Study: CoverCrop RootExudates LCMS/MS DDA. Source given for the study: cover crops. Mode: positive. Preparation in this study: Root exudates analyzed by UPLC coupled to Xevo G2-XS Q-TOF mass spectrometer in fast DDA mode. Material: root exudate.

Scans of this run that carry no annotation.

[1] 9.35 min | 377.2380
Mass         Rel. Int.
109.103      32
121.102      45
123.088      30
165.131      34
166.136      57
244.170      47
252.143      33
263.958      40
289.250      70
297.178      36
317.216      30
331.257      30
359.252      100
360.264      55

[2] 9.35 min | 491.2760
Mass         Rel. Int.
123.083      8
218.067      10
232.077      14
299.029      11
319.155      8
347.219      8
351.148      7
367.094      6
369.105      48
387.290      8
410.131      100
433.266      10
433.293      6
473.302      8

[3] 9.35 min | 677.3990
Mass         Rel. Int.
194.128      100
223.145      46
277.155      29
403.174      31
430.725      30
434.292      31
438.330      30
451.978      50
514.776      32
557.321      38
640.359      38
659.489      36
669.898      50
671.960      34

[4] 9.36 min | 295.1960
Mass         Rel. Int.
77.039       30
81.069       34
91.053       73
93.071       100
95.086       63
105.075      40
107.086      24
119.086      37
133.103      55
135.116      25
143.088      24
147.119      37
151.113      73
163.112      32

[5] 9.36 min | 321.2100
Mass         Rel. Int.
122.117      74
123.085      49
163.156      52
169.104      62
170.158      43
179.083      44
191.152      55
208.109      41
210.033      54
239.089      88
240.115      47
264.188      100
304.239      56
321.207      56

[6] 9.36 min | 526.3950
Mass         Rel. Int.
165.174      80
200.108      63
210.101      68
229.132      96
299.142      79
339.186      71
347.993      100
358.240      76
359.181      69
370.246      76
399.278      83
436.516      68
485.237      69
504.343      88

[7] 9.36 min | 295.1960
Mass         Rel. Int.
77.037       24
79.052       30
81.070       35
91.055       100
93.070       68
95.087       48
105.069      69
107.086      37
109.100      40
119.092      26
123.081      25
133.108      39
151.116      48
163.110      36

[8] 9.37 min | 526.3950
Mass         Rel. Int.
109.098      37
121.100      39
133.084      39
139.079      71
241.126      36
341.251      37
357.153      39
357.225      68
419.754      100
422.188      50
485.248      37
508.302      54
508.417      60
510.338      45

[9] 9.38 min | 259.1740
Mass         Rel. Int.
81.072       31
91.057       28
93.067       32
105.069      49
111.120      22
128.065      33
129.071      71
159.124      28
203.186      21
205.101      30
244.123      66
245.117      100
245.132      49
246.131      27

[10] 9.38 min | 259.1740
Mass         Rel. Int.
95.085       18
105.072      26
117.073      39
131.094      33
136.930      20
143.087      20
147.045      14
149.100      17
171.104      17
176.113      14
188.093      23
203.095      17
241.171      13
245.117      100

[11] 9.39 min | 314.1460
Mass         Rel. Int.
134.098      100
135.102      8
286.181      6

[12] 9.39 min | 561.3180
Mass         Rel. Int.
111.122      72
175.115      41
249.114      45
281.111      53
298.157      61
343.982      52
353.025      49
361.043      45
369.718      100
405.272      45
435.137      52
462.280      41
463.346      64
543.321      56

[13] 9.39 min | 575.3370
Mass         Rel. Int.
135.081      84
170.166      60
249.115      74
270.317      73
274.148      82
319.157      69
334.199      77
345.249      73
347.147      59
375.196      59
419.275      96
474.762      63
532.299      73
557.327      100

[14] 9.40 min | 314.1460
Mass         Rel. Int.
119.076      2
134.098      100
135.103      9
268.166      2
286.175      4
286.184      3
287.178      2

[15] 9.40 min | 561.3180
Mass         Rel. Int.
111.088      56
125.070      58
134.038      80
224.102      56
249.101      63
315.178      66
371.239      63
377.213      59
391.257      85
422.201      75
433.819      91
482.741      57
521.334      63
543.342      100

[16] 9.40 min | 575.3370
Mass         Rel. Int.
105.043      92
109.108      99
137.099      48
142.140      46
198.160      57
221.122      45
316.057      79
367.271      54
375.219      48
384.221      100
428.277      53
481.239      62
511.599      66
557.338      69

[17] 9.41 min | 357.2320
Mass         Rel. Int.
93.075       53
147.117      57
149.096      58
189.019      52
219.158      70
223.147      100
228.030      58
229.144      53
230.149      52
231.124      72
237.125      72
271.175      51
317.201      77
339.248      75

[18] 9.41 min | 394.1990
Mass         Rel. Int.
57.074       3
100.038      11
100.045      7
107.090      3
123.118      4
176.121      5
178.972      3
186.100      3
214.258      5
296.258      100
297.257      9
297.272      7
376.241      3
394.202      3

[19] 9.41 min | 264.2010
Mass         Rel. Int.
95.088       10
122.078      12
126.087      11
126.095      11
137.137      15
138.097      13
140.991      31
182.154      100
182.164      22
183.164      16
195.113      15
207.101      12
222.127      25
235.141      35

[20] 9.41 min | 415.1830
Mass         Rel. Int.
137.141      41
147.187      26
173.099      38
199.113      30
205.130      32
237.138      28
277.144      51
277.158      30
283.269      27
288.103      30
298.199      27
333.173      100
374.240      28
398.266      28

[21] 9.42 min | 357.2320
Mass         Rel. Int.
120.084      52
122.119      44
151.142      48
155.911      47
158.099      66
172.115      45
177.095      45
188.080      44
198.127      55
204.175      49
223.124      63
299.151      100
316.228      73
317.220      48

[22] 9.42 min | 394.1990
Mass         Rel. Int.
100.039      12
123.083      3
210.129      4
213.166      3
214.251      11
214.262      3
273.265      3
283.211      3
296.259      100
297.260      17
308.134      6
318.125      3
358.281      4
394.204      5

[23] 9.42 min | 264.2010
Mass         Rel. Int.
77.046       12
93.073       10
95.087       12
109.110      12
126.095      11
135.121      9
137.145      22
182.155      100
182.166      23
183.157      14
221.138      14
222.121      16
222.133      23
235.138      29

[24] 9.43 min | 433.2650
Mass         Rel. Int.
110.025      55
133.101      83
185.136      59
221.117      55
237.182      56
245.227      62
259.138      74
261.161      56
287.216      83
291.191      49
305.203      62
375.209      100
415.262      85
416.274      56

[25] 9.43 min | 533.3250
Mass         Rel. Int.
82.077       69
139.076      81
235.206      68
319.182      77
331.185      100
335.175      77
335.204      69
361.208      96
428.730      72
447.324      68
474.270      71
475.307      75
493.340      93
515.297      76

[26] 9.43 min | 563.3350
Mass         Rel. Int.
121.066      65
155.117      53
170.111      67
235.131      100
238.185      60
299.200      69
387.271      67
403.260      79
441.772      63
503.330      68
505.350      88
522.280      68
523.311      67
555.838      56

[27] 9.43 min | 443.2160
Mass         Rel. Int.
109.103      28
189.025      31
259.184      33
311.179      35
315.132      44
317.130      40
317.144      100
343.198      30
384.270      35
400.238      26
403.251      28
408.322      67
420.306      32
425.229      31

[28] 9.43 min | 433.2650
Mass         Rel. Int.
123.058      51
123.080      73
123.118      85
163.084      50
279.149      54
279.166      65
295.203      52
330.196      52
339.208      100
345.189      52
345.277      76
371.298      46
375.255      54
415.286      65

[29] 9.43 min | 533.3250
Mass         Rel. Int.
109.103      64
123.079      83
153.023      54
278.173      68
326.667      100
375.268      82
471.350      63
473.287      93
487.306      55
489.328      84
489.358      61
492.249      68
515.321      61
516.333      62

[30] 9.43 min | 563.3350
Mass         Rel. Int.
122.967      41
188.157      49
210.154      43
212.038      48
278.184      60
330.135      37
333.221      100
335.228      42
338.205      42
404.259      39
462.329      63
504.257      47
532.888      82
546.341      54
